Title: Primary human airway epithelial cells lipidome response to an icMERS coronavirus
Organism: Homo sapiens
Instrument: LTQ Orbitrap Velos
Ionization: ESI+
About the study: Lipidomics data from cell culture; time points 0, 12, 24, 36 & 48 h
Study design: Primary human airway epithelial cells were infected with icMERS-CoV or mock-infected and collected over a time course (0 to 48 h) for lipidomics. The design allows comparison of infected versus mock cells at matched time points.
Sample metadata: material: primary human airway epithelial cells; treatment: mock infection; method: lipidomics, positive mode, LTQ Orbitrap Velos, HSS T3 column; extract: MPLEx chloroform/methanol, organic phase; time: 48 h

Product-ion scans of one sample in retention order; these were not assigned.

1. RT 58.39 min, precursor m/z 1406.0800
MZ: 340.4028 364.3344 365.3194 390.3887 561.7410 562.6460 563.6409 702.6387 703.7050 704.7159 925.2244 925.9874 926.9673 952.9589
Abundance: 11 36 16 8 11 16 6 64 100 55 9 13 23 6

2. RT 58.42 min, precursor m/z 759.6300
MZ: 184.0625 617.7060 618.6633 741.7039
Abundance: 100 3 23 15

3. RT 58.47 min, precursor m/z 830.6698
MZ: 184.0631 246.0762 339.4181 468.4138 631.7745 643.8054 645.6606 689.7556 690.6835 771.4966 772.6758 796.9182 812.9506 813.8010
Abundance: 19 3 3 4 5 2 100 62 2 8 11 3 16 4

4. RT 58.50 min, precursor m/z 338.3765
MZ: 91.0358 121.1095 125.1318 135.1012 151.1734 163.1450 167.1969 181.1900 191.2396 195.1917 265.2957 266.0432 296.2664 321.2982
Abundance: 3 14 3 29 8 14 6 4 4 4 100 3 4 10

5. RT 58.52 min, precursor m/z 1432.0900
MZ: 339.3049 364.3276 365.3970 390.3369 391.3724 588.7648 702.6571 703.7504 704.6804 728.6113 729.6856 730.7388 952.0142 952.9596
Abundance: 20 24 14 46 31 14 29 64 41 56 100 48 31 31

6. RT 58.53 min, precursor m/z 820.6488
MZ: 184.1290 185.1497 633.7573 634.9632 635.8309 679.6970 680.7930 722.7169 760.7904 761.6748 762.8291 777.6951 802.7650
Abundance: 14 2 1 3 10 100 2 2 2 3 10 2 6

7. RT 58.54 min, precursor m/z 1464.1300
MZ: 618.7545 619.7225 686.8473 702.8542 719.7626 720.6924 733.0168 733.9580 760.6555 761.8195 762.8279 983.6188 1166.3274 1405.3994
Abundance: 12 9 8 9 12 16 9 13 26 26 100 11 5 7

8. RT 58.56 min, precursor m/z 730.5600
MZ: 95.0854 97.1010 109.1011 121.1010 135.1162 184.0729 292.2990 293.3029 339.2886 340.2921 341.2946 390.2755 391.2792 392.2820
Abundance: 6 4 4 3 3 14 6 8 63 100 56 10 15 8

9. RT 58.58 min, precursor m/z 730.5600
MZ: 184.0729 339.3274 340.3166 341.3189 390.3162 391.3199 392.3193 561.6034 588.5259 589.5881 711.6755 712.6727
Abundance: 1 17 20 9 73 100 45 1 1 2 18 24

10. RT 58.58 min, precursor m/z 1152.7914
MZ: 498.3634 642.5366 664.5909 666.7423 678.6226 712.6881 774.7438 810.8229 828.8354 914.8975 991.0400 1024.2407 1135.0717 1136.1163
Abundance: 9 11 8 100 13 7 9 8 25 8 52 13 10 7

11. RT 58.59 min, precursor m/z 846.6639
MZ: 184.1885 260.2214 605.6074 659.7703 660.7047 661.7459 662.5851 705.7578 761.7974 786.7042 787.7648 788.8086 810.9316 828.8237
Abundance: 6 2 2 9 20 100 3 9 3 6 6 41 3 20

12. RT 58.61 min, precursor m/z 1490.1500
MZ: 647.8389 702.6609 718.7035 744.8036 746.8143 760.8342 762.6227 772.7869 787.3152 788.1147 788.7783 928.1418 1010.3555 1429.1997
Abundance: 5 11 14 12 34 9 64 8 13 21 100 6 7 6

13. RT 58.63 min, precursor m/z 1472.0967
MZ: 339.3709 364.2658 390.2181 561.6233 603.6434 629.6503 630.5835 702.0486 702.7257 728.7772 744.5713 769.7831 770.6542 992.9098
Abundance: 3 6 1 2 9 100 2 2 22 4 5 6 72 12

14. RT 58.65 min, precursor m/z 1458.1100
MZ: 339.2975 340.3200 390.4088 391.3004 587.7285 588.6942 589.6649 711.7588 728.6169 729.6853 730.6697 976.8983 977.9587 978.9381
Abundance: 14 8 41 27 9 14 10 7 55 100 65 5 17 21

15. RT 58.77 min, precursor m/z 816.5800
MZ: 184.0402 185.0316 186.0733 552.6560 631.7555 675.6554 718.7192 755.9471 756.7802 757.6836 773.5229 798.2017 798.8961 799.6177
Abundance: 100 22 8 1 15 2 4 1 1 7 2 1 13 2

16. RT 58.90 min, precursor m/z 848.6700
MZ: 184.0081 185.0108 246.0974 566.2533 661.7690 662.6533 663.7290 665.6772 707.7542 788.6886 789.6924 790.7749 830.7938 831.7423
Abundance: 100 12 6 8 13 6 20 22 13 42 86 79 47 10

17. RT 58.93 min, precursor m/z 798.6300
MZ: 184.0155 508.4731 655.7789 656.8938 657.6575 658.4260
Abundance: 50 1 8 17 100 4

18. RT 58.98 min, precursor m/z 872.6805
MZ: 184.0853 510.6030 590.4259 629.6893 648.7777 685.7085 687.8177 774.5442 812.7484 813.7068 814.8368 815.8888 854.7045 855.7516
Abundance: 8 2 6 3 2 6 66 2 9 8 100 2 21 6

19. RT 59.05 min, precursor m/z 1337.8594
MZ: 369.3797 770.7953 811.9227 813.1016 839.8461 892.0111 971.7150 973.0385 1078.9729 1116.8585 1134.9551 1135.6525 1195.9910 1320.3773
Abundance: 16 33 24 17 23 45 23 25 24 18 41 24 47 100

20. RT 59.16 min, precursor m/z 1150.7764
MZ: 280.1855 644.4757 646.8842 664.8776 790.8407 808.2610 809.0093 810.7854 879.8906 891.0669 988.9443 989.8534 1115.9547 1133.1027
Abundance: 13 10 15 100 11 22 19 26 30 17 34 30 17 36

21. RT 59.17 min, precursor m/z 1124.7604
MZ: 523.6267 538.5048 541.6163 550.7523 620.9417 638.7695 641.6537 643.5768 764.8079 768.8486 963.0640 1013.8185 1107.0647 1108.0677
Abundance: 18 73 12 18 11 100 14 10 23 14 43 9 57 16

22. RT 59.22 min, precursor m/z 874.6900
MZ: 195.1044 196.2082 246.1521 592.4907 689.8240 691.5966 788.9806 789.7445 814.7115 815.7030 816.8375 856.1790 856.8748 857.6328
Abundance: 7 16 7 8 100 8 18 89 17 29 33 8 18 9

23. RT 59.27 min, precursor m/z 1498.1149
MZ: 341.2931 364.2266 365.3379 390.3490 629.6312 630.6278 728.6189 729.6956 769.9787 770.6643 771.6322 992.8833 993.9845 1020.0414
Abundance: 12 9 8 7 100 83 36 36 7 63 81 7 12 9

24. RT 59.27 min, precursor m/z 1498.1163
MZ: 341.3003 364.3369 365.4192 390.3770 587.7439 629.6367 630.4854 710.6588 727.9390 728.6996 770.6392 771.7930 992.8912 1018.9691
Abundance: 12 7 5 5 3 100 3 2 3 38 91 2 11 6

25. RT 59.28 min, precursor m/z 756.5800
MZ: 184.0208 365.3856 366.3571 367.3441 390.3419 391.3406 392.3261 393.1905 417.4283 615.6350 697.6613 737.7264 738.6936
Abundance: 1 15 31 17 64 100 53 2 1 3 3 5 33

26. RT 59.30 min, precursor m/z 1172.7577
MZ: 1010.9135 1011.9209
Abundance: 100 12

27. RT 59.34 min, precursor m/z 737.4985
MZ: 95.0853 106.9005 109.1009 116.1068 123.1170 126.0541 184.0730 185.0763 186.0776 292.2993 293.3026 368.3521 446.3094 449.9179
Abundance: 2 1 2 3 2 1 12 4 3 100 29 7 1 1

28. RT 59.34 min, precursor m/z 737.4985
MZ: 184.0640 292.3250 293.2635 294.2995 446.4727 481.5030 583.7079 639.7791 677.0433 679.5544 702.7521 718.7928 719.7733 720.7964
Abundance: 9 100 27 4 2 4 3 4 3 4 5 2 7 3

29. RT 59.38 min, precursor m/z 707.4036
MZ: 184.1046 184.8469 322.0541 322.7733 333.4142 351.4098 371.1801 441.4243 467.3801 565.7288 587.6667 609.6517 688.7819 690.3571
Abundance: 12 1 28 1 23 100 2 1 3 4 5 11 6 62

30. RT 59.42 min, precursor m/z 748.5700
MZ: 184.0494 185.0320 185.9974 605.7064 606.7294 607.6738 608.6102 705.5874 730.7886
Abundance: 16 3 1 8 14 100 2 3 1

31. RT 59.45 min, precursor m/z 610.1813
MZ: 149.0446 167.0551 221.0841 225.0425 239.0946 281.0507 285.0092 299.0611 344.9761 355.0694 400.9840 415.0358 418.9944 489.0545
Abundance: 15 6 25 2 18 12 29 22 5 100 10 10 9 3

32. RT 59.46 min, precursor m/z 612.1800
MZ: 149.0445 221.0838 223.0804 239.0943 285.0088 286.0091 287.0058 299.0607 301.0580 355.0691 356.0694 357.0664 402.9814 417.0336
Abundance: 25 30 14 20 29 13 24 19 15 67 41 100 13 13

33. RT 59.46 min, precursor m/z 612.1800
MZ: 221.1280 223.1546 281.1045 282.1051 283.1096 355.1585 356.1556 357.1032 357.7456 371.1565 372.2142 373.1962 579.2075 595.1749
Abundance: 5 3 5 2 6 67 47 100 8 4 3 6 8 7

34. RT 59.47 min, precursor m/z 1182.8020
MZ: 583.5425 678.7051 696.8385 763.0277 823.0875 858.8347 894.2354 1002.9675 1020.9153 1021.8214 1124.5146 1139.2457 1164.2284 1165.1002
Abundance: 13 14 100 15 13 100 15 21 77 10 23 22 11 26

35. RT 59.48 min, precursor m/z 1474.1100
MZ: 364.2693 365.3744 390.3338 392.3824 587.6310 605.6419 606.6931 630.6361 728.6731 746.6179 771.7849 968.9729 994.9802 997.0154
Abundance: 6 4 4 5 4 100 3 4 42 54 2 6 5 4

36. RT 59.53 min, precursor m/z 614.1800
MZ: 149.0444 221.0839 223.0802 241.0911 285.0088 286.0089 287.0059 288.0062 301.0580 355.0698 356.0693 357.0665 358.0668 359.0639
Abundance: 33 27 31 16 25 23 49 18 31 23 31 100 48 59

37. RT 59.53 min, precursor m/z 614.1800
MZ: 221.0333 223.1081 283.0509 355.1059 356.1049 357.1013 358.0662 359.0879 373.1106 374.1466 375.1389 580.1854 581.1821 597.2514
Abundance: 4 4 6 21 34 100 60 58 6 3 3 4 9 5

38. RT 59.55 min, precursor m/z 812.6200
MZ: 184.0540 185.0266 207.9887 605.6504 627.6660 628.7207 629.7782 671.6840 714.7876 725.6793 752.6909 753.6715 754.7130 794.8011
Abundance: 100 5 4 3 9 3 3 1 3 5 6 19 16 9

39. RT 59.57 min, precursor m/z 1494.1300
MZ: 605.6232 606.6187 607.6241 745.6913 746.6761 747.6643 748.6377 1353.3467
Abundance: 55 100 42 2 34 50 30 1

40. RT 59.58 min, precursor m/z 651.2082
MZ: 239.1516 339.3756 409.4737 450.2723 533.6347 565.7451 592.4811 593.7364 594.5468 595.4953 604.5451 632.9006 633.7822 634.5033
Abundance: 18 19 33 16 36 24 16 23 28 41 19 100 75 24

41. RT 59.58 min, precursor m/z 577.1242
MZ: 149.0445 221.0838 239.0946 252.2679 264.2680 265.2713 281.0505 282.2784 285.0088 292.2990 299.0607 355.0693 400.9837 418.9944
Abundance: 16 22 13 12 100 16 8 19 10 8 14 15 10 9

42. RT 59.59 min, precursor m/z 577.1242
MZ: 221.0771 239.2738 264.3022 265.2919 281.0632 355.0959 415.1196 489.1401 541.5383 546.6345 547.5988 558.6539 559.6332 560.6660
Abundance: 49 3 85 16 26 49 31 21 4 12 6 100 61 4

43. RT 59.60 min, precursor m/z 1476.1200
MZ: 365.2700 589.7661 605.6797 606.6656 607.6665 728.6179 729.7040 730.6852 746.6833 747.6927 748.6597 970.0265 971.0544 997.0796
Abundance: 8 13 79 100 41 24 46 28 46 56 32 6 7 5

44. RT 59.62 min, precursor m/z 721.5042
MZ: 106.9004 184.0727 185.0765 265.8862 280.2982 294.3133 301.0164 342.6857 383.1296 423.8475 495.2503 551.3181 606.5208 607.3906
Abundance: 8 100 20 6 17 9 7 7 9 7 15 12 7 9

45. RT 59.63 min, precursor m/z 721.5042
MZ: 184.0576 184.9572 294.3192 342.1355 439.7633 580.6087 581.6896 589.6743 607.5682 649.5887 663.6003 664.5696 704.1167 705.4871
Abundance: 40 11 2 2 2 2 21 2 8 2 100 17 7 25

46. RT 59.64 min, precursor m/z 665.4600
MZ: 106.9036 439.2029 440.2052 441.2092 495.2650 496.2681 497.2709 551.3262 552.3302 553.3334 605.5204 608.3937 609.3956 665.4579
Abundance: 1 3 10 9 14 69 98 5 44 100 3 9 39 4

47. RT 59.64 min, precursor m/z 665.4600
MZ: 552.4216 553.4265 607.6639 608.5859 609.4826 610.4391
Abundance: 6 12 2 31 100 2

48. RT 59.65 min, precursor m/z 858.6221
MZ: 195.0274 196.1641 196.8065 246.1329 468.4597 659.8604 673.7659 674.4191 696.9352 717.7684 799.9115 800.8103 840.2410 840.9237
Abundance: 21 100 8 6 3 2 22 2 3 2 2 2 3 6

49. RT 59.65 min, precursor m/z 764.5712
MZ: 184.0451 185.0376 264.2914 579.6062 584.6647 586.6796 602.7053 609.5742 623.6847 663.5126 664.5983 665.5684 720.7404 746.8066
Abundance: 22 8 45 5 100 13 25 5 11 32 29 55 7 7

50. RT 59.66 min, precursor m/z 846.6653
MZ: 106.9026 110.0961 111.0990 113.1072 139.1224 182.1638 184.0729 184.1691 185.0765 246.0861 313.2552 661.6024 682.1137 768.5164
Abundance: 3 12 3 4 4 5 100 39 4 4 3 8 3 3

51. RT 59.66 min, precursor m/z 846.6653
MZ: 182.1740 183.2105 184.1501 659.6888 660.7894 661.7831 662.5938 663.6203 705.8322 786.7396 787.7968 788.8298 828.8391 829.8944
Abundance: 4 3 15 9 14 100 2 4 7 2 5 7 12 2

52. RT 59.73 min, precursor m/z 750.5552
MZ: 184.1647 390.4318 606.9137 607.7865 608.7317 609.7620 663.6213 664.6333 677.8120 707.0752 707.7147 708.7919 719.2222 732.8053
Abundance: 3 25 7 50 26 100 44 4 4 6 39 3 3 6

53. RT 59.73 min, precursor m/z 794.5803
MZ: 607.8479 609.7778 631.7822 653.5935 663.5787 664.6376 670.9415 671.7155 696.6504 735.6456 750.6227 751.6155 752.7216 776.6310
Abundance: 2 4 3 73 4 5 3 6 2 11 3 100 2 4

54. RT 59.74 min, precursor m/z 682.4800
MZ: 264.1461 291.3236 299.2795 311.3394 317.3609 325.3923 364.3672 398.4215 537.6080 577.5348 626.6204 629.3536 664.7502 665.5261
Abundance: 13 16 7 15 18 7 13 10 16 12 6 13 62 100

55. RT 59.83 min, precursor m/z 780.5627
MZ: 388.3499 390.2959 391.3445 392.4095 416.3247 418.4418 639.6371 663.5236 665.5283 721.4606 722.6741 736.8171 745.6183 762.7880
Abundance: 4 100 43 3 8 5 30 5 4 4 4 4 5 24

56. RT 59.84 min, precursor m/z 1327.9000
MZ: 439.4387 440.3135 495.4093 496.3478 497.4370 551.4873 552.5450 553.3931 607.4882 608.5260 609.4238 663.5208 664.5153 665.5135
Abundance: 3 6 21 21 5 22 18 3 18 34 16 58 100 66

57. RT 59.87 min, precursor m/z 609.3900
MZ: 119.9733 184.0693 282.2378 440.2039 441.2094 495.2507 496.2682 497.2710 525.7516 551.3177 552.3303 553.3337 607.3727 609.3950
Abundance: 2 2 2 7 7 5 52 100 2 3 18 78 3 17

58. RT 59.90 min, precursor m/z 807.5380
MZ: 142.1225 143.1257 184.0730 185.0769 186.0777 192.7673 333.9235 495.2378 548.4469 551.3116 609.4071 663.4338 684.3658 703.5042
Abundance: 8 4 100 23 7 3 2 11 2 3 2 4 2 3

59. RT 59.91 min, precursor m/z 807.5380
MZ: 184.0744 185.1153 186.1700 627.9286 663.6759 664.6832 665.6853 666.7133 672.5863 748.6616 758.3722 764.8035 786.7793 789.8141
Abundance: 100 35 12 6 9 7 15 46 7 28 5 10 7 11

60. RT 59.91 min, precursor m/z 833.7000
MZ: 171.1780 184.0299 185.0214 186.0387 774.8029 815.8510
Abundance: 1 100 31 10 4 11
